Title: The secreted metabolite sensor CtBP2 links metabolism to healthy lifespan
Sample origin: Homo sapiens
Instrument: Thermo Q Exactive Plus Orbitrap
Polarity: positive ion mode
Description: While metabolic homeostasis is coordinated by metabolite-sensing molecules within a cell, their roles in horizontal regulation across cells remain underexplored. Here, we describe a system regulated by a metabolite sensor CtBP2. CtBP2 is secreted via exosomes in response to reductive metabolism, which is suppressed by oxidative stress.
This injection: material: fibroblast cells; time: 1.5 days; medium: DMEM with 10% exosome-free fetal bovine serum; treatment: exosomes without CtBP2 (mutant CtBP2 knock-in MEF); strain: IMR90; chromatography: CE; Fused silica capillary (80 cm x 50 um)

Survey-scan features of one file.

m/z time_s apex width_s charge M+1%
306.154 498 1.2e4 5 - -
132.958 498 3.5e4 7 - -
667.086 498 2.7e4 3 - -
133.080 499 3.7e4 8 - -
489.268 499 2.5e4 3 2 40
194.117 499 1.9e4 8 - -
269.113 499 1.6e4 4 - -
260.160 499 1.3e5 4 1 13
233.113 499 3.2e4 4 1 11
224.128 499 2.4e4 8 - -
263.146 499 2.3e4 6 - -
84.960 499 2.2e4 9 - -
113.060 499 1.2e4 10 - -
249.155 500 2.2e4 7 1 15
141.091 500 1.2e4 3 - -
261.108 500 1.2e4 7 - -
270.593 501 3.9e4 5 2 19
264.575 501 1.5e4 4 2 22
279.170 501 1.1e5 5 1 15
181.987 501 2.7e4 6 - -
659.984 501 2.5e4 6 1 14
201.112 501 1.5e4 7 - -
218.138 502 1.3e4 6 - -
141.091 502 1.3e4 4 - -
115.075 502 1.3e4 8 - -
157.086 502 1.2e4 5 - -
111.011 502 1.2e4 6 - -
101.060 502 1.1e4 7 - -
148.097 502 4.9e4 4 1 6
248.087 502 4.4e4 3 1 8
346.222 502 4.2e4 4 1 20
69.113 502 3.8e4 4 - -
167.013 502 2.8e4 6 - -
168.979 502 2.6e4 5 - -
286.176 502 2.1e4 4 - -
77.023 502 1.6e4 7 - -
215.128 502 1.6e4 7 1 16
278.080 502 1.3e4 3 - -
150.969 503 9.9e4 7 1 2
262.103 503 3.4e4 3 1 8
209.059 503 2.6e4 3 - -
279.100 503 2.0e4 3 - -
90.055 503 1.9e4 9 - -
302.134 503 1.6e4 4 - -
118.050 503 1.4e4 7 - -
320.242 503 6.9e4 3 1 17
276.155 503 2.8e4 3 1 17
237.054 503 1.8e4 3 - -
84.044 504 6.2e4 2 - -
278.145 504 4.2e4 2 - -
274.176 504 3.8e4 2 1 9
164.984 504 2.9e4 7 - -
233.113 505 1.3e5 2 - -
235.092 505 6.0e4 6 - -
771.077 505 4.7e4 2 - -
145.995 505 2.7e4 2 - -
87.026 505 1.9e4 2 - -
496.213 505 1.6e4 2 - -
247.128 505 1.3e5 3 - -
74.023 505 2.8e4 3 - -
142.068 505 2.0e4 7 - -
317.144 505 1.8e4 3 - -
152.073 505 1.4e4 2 - -
302.170 505 1.2e4 2 - -
102.055 506 1.5e5 5 - -
343.160 506 1.1e5 3 - -
768.095 506 9.8e4 2 - -
489.230 506 6.5e4 2 - -
265.121 506 2.4e4 2 - -
288.191 506 2.0e4 5 - -
129.066 506 1.6e4 3 - -
877.420 506 1.2e5 3 - -
658.317 506 5.7e4 3 - -
70.065 506 5.6e4 3 - -
780.375 506 5.1e4 3 3 72
312.122 506 4.8e4 5 - -
75.031 506 3.0e4 2 - -
133.097 506 2.7e4 2 - -
146.828 506 1.7e4 3 - -
133.461 506 1.5e4 3 - -
439.214 507 1.5e5 3 1 12
829.064 507 8.4e4 3 3 88
295.128 507 4.8e4 2 - -
146.734 507 4.0e4 4 - -
117.102 507 3.8e4 3 - -
510.216 507 3.0e4 4 - -
147.324 507 2.1e4 4 - -
423.208 507 2.0e4 3 - -
441.197 507 1.3e4 3 - -
731.352 507 8.7e4 2 - -
409.156 507 8.2e4 3 - -
281.113 507 6.1e4 4 - -
149.092 507 4.8e4 3 - -
493.133 507 3.1e4 4 - -
67.567 507 2.7e4 5 - -
458.187 507 2.6e4 4 - -
347.064 507 1.4e4 4 - -
263.087 508 1.1e5 3 - -
423.171 508 4.9e4 3 - -
96.936 508 2.7e4 4 - -
67.567 508 1.3e4 6 - -
113.300 509 1.5e5 3 - -
118.944 509 1.3e5 2 - -
277.102 509 1.3e5 4 1 9
115.830 509 3.2e4 2 - -
132.958 509 4.0e4 6 - -
232.131 509 3.3e4 3 - -
71.073 509 2.9e4 3 - -
116.312 509 2.8e4 3 - -
315.127 509 1.2e4 4 - -
113.299 510 1.2e5 4 - -
118.944 510 1.1e5 3 - -
169.058 510 4.4e4 3 - -
233.149 510 2.6e4 5 - -
483.242 510 8.5e4 3 1 17
138.052 510 8.4e4 3 - -
368.178 510 7.2e4 2 - -
253.115 510 6.6e4 3 - -
185.032 510 3.5e4 2 - -
332.206 510 3.1e4 4 - -
304.175 510 3.1e4 5 - -
164.984 510 1.9e4 5 - -
154.026 511 4.7e4 3 - -
278.145 511 3.3e4 3 - -
320.206 511 1.7e4 5 - -
86.096 511 1.4e4 4 - -
359.315 511 2.1e4 3 - -
103.075 511 1.6e4 5 - -
290.159 511 1.2e4 4 - -
149.056 512 4.8e4 3 - -
262.103 512 2.3e4 4 - -
391.283 512 1.5e4 4 - -
77.023 512 1.5e4 3 - -
239.069 512 1.2e4 3 - -
330.122 512 9.5e4 5 1 14
150.969 512 8.1e4 6 - -
361.128 512 6.4e4 2 - -
247.128 512 4.9e4 4 1 13
132.065 512 3.8e4 3 - -
295.165 512 3.8e4 6 1 23
271.564 512 2.5e4 2 - -
167.013 512 2.2e4 3 - -
167.056 512 1.8e4 3 - -
194.117 512 1.4e4 4 - -
205.143 512 1.3e4 2 - -
168.979 512 1.2e4 2 - -
346.128 513 9.4e4 3 1 12
182.081 513 4.9e4 2 - -
216.056 513 3.8e4 3 - -
131.053 513 3.3e4 2 - -
290.134 513 3.1e4 2 - -
224.128 513 2.3e4 4 - -
90.055 513 1.3e4 3 - -
506.208 513 1.3e5 2 - -
429.111 513 9.6e4 3 - -
310.139 513 4.5e4 3 - -
156.011 513 3.0e4 2 - -
320.163 513 2.3e4 2 - -
500.695 513 2.0e4 5 - -
302.207 513 1.5e4 2 - -
304.150 513 1.3e4 2 - -
144.065 514 5.6e4 3 - -
419.149 514 5.1e4 3 - -
85.028 514 8.7e4 2 - -
390.247 514 7.4e4 3 - -
409.186 514 7.1e4 2 - -
410.140 514 6.9e4 4 - -
206.094 514 5.7e4 4 - -
146.060 514 4.6e4 4 - -
74.023 514 3.7e4 2 - -
442.166 514 3.2e4 4 - -
134.081 514 3.1e4 3 - -
147.809 514 2.8e4 5 - -
144.771 514 2.3e4 6 - -
809.798 515 1.3e5 3 2 69
150.076 515 7.8e4 5 - -
147.715 515 4.9e4 5 - -
103.062 515 3.9e4 5 - -
691.263 515 3.6e4 3 - -
67.567 515 3.1e4 5 - -
306.891 515 3.1e4 2 - -
496.085 515 1.9e4 4 - -
311.123 515 1.6e4 5 - -
151.462 515 1.6e4 4 - -
142.068 515 1.5e4 10 - -
73.777 515 1.4e4 4 - -
883.323 515 1.1e5 2 - -
296.110 515 9.8e4 5 - -
263.087 515 9.5e4 5 - -
589.218 515 4.7e4 2 - -
764.789 515 4.0e4 2 - -
148.311 515 3.8e4 5 - -
284.000 515 2.9e4 3 - -
66.063 515 1.4e4 6 - -
131.034 516 1.2e5 4 - -
103.058 516 7.3e4 5 - -
770.082 516 5.9e4 5 - -
96.936 516 3.2e4 5 - -
295.122 516 1.1e5 4 - -
148.079 516 1.1e5 3 - -
